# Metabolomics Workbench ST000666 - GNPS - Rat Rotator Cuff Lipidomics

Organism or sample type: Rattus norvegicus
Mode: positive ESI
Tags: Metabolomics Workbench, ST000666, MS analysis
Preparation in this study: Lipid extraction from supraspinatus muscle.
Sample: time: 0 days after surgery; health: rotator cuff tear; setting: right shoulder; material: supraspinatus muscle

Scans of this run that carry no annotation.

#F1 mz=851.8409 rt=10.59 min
strong (>30%): 552.5076 577.5194 578.5227
medium (5-30%): 550.4919 551.5037
weak (<5%): 549.4872 580.5381

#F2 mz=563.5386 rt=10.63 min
strong (>30%): 537.5157 563.5365
weak (<5%): 71.0890 537.3447

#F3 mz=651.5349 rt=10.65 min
strong (>30%): 605.5500
medium (5-30%): 604.5380 651.5339

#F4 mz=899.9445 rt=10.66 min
strong (>30%): 591.5359 593.5507 603.5361 617.5513 890.8099
medium (5-30%): 575.5057 577.5197 589.5182 605.5473
weak (<5%): 563.5020 602.5229

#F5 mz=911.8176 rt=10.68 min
strong (>30%): 869.7596 911.8056
medium (5-30%): 563.5404 564.5431 612.5439 894.8007
weak (<5%): 579.5367 611.5410 627.5351 652.5356 893.8028

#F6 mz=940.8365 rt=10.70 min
strong (>30%): 931.8440 940.8300
medium (5-30%): 619.5664 858.7623 923.8062 931.7507
weak (<5%): 593.5499 625.5181 629.5477 630.5485 632.5661 633.5734 634.5826 639.5367 641.5503 914.8131

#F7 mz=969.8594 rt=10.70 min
strong (>30%): 969.8609
medium (5-30%): 884.7722 940.8262
weak (<5%): 59.0634 593.5492 619.5663 625.5193 639.5389 858.7629 923.8134 931.7752 931.8413 940.7585

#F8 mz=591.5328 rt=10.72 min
strong (>30%): 259.0661 591.5383
medium (5-30%): 217.0183 453.0949
weak (<5%): 158.0151 218.0207 452.9902

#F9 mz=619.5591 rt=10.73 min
strong (>30%): 591.5345 593.5522 617.5502 619.5660
medium (5-30%): 611.5415 617.1811
weak (<5%): 617.4746 617.6436

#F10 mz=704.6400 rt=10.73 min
strong (>30%): 617.5532 619.5648
medium (5-30%): 383.3750 591.5391 593.5582 611.5405 617.4960 619.5220 704.6317
weak (<5%): 184.0716 264.2812 265.2683 591.5104 611.1884 617.1630 617.1816 619.3644

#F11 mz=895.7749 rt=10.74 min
strong (>30%): 577.5210 579.5364 605.5523 895.7797
medium (5-30%): 551.5060
weak (<5%): 239.2381 265.2543

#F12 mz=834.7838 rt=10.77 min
strong (>30%): 369.3520 537.5234 561.5233 587.5477 589.5535 834.7935
medium (5-30%): 161.1328 184.0717 201.0451 395.0812 563.5525 577.5135 589.4366 666.6146
weak (<5%): 219.0535 235.2362 257.2281 551.5056

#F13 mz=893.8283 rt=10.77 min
strong (>30%): 857.7600 893.8257
medium (5-30%): 59.0632 563.5415 587.5371 860.7816
weak (<5%): 561.5242 594.5535 601.5214 605.5507 606.5539 620.5692 843.7807

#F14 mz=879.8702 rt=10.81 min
strong (>30%): 577.5200 578.5234 579.5349 580.5385 605.5516 606.5552
weak (<5%): 552.5078 862.7958 877.0342

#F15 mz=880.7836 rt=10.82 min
strong (>30%): 577.5208 578.5242 579.5299 580.5394 581.5428 606.5554 607.5597
medium (5-30%): 551.5031 605.5522
weak (<5%): 863.8002 878.0410

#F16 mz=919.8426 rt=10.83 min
strong (>30%): 919.8517
medium (5-30%): 603.5350 604.5391 619.5675 620.5707 883.7779
weak (<5%): 59.0624 591.5526 592.5397 605.5499 606.5558 617.5518 618.5543 622.5852 631.5671 632.5723 646.5847 902.8270

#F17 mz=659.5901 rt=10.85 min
strong (>30%): 603.5360 607.5698 633.5801 659.5976
medium (5-30%): 633.6463
weak (<5%): 633.5245

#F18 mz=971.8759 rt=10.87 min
strong (>30%): 935.8093 971.8760
medium (5-30%): 909.7877

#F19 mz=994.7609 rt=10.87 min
strong (>30%): 935.8055 971.8726
medium (5-30%): 909.7903
weak (<5%): 873.7842

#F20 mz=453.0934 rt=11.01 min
strong (>30%): 259.0645
medium (5-30%): 217.0166 453.0938

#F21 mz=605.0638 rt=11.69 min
strong (>30%): 217.0174 411.0469
medium (5-30%): 605.0704
weak (<5%): 587.0535

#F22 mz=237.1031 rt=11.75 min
strong (>30%): 116.9681 195.0361
medium (5-30%): 88.9372 134.9783
weak (<5%): 152.9886

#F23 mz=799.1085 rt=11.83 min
strong (>30%): 217.0179 411.0471 605.0754
medium (5-30%): 587.0573 799.1071
weak (<5%): 781.0847

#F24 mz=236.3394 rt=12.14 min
strong (>30%): 195.0352
medium (5-30%): 116.9676
weak (<5%): 158.0097

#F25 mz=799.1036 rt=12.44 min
strong (>30%): 217.0175 411.0472 605.0757
medium (5-30%): 587.0574 799.1050
weak (<5%): 781.0850

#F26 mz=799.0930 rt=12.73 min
strong (>30%): 217.0174 411.0468 605.0753
medium (5-30%): 587.0553 781.0847 799.1042

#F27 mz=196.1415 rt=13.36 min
strong (>30%): 116.9677 117.9711 154.9766
medium (5-30%): 69.9621 88.9371 131.9611 141.9563 154.0974 172.9877 196.1436
weak (<5%): 89.9400 92.9316 113.9505 114.9517 134.9781 135.9814 152.9885 153.9913

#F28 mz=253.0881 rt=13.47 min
strong (>30%): 59.0632 195.0359
medium (5-30%): 116.9680 253.0883

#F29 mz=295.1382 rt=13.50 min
strong (>30%): 195.0353 237.0829
medium (5-30%): 116.9673
weak (<5%): 101.1069 295.1354

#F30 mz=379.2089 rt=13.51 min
strong (>30%): 149.0222 195.0358 237.0836
medium (5-30%): 214.9544 232.9651 274.9733 295.1791 295.2159 379.2039
weak (<5%): 143.1545 220.9529 228.9102 256.9744 258.9609 275.0094 276.9773 296.0403 319.0037

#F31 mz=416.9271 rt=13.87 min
strong (>30%): 214.9500 232.9658 234.8990 252.9081 259.0670 270.9180 274.9787 276.9765 288.9238 290.9205 330.9311 334.9372 352.9297 372.9482 374.9311 375.9442 390.9481 416.9250
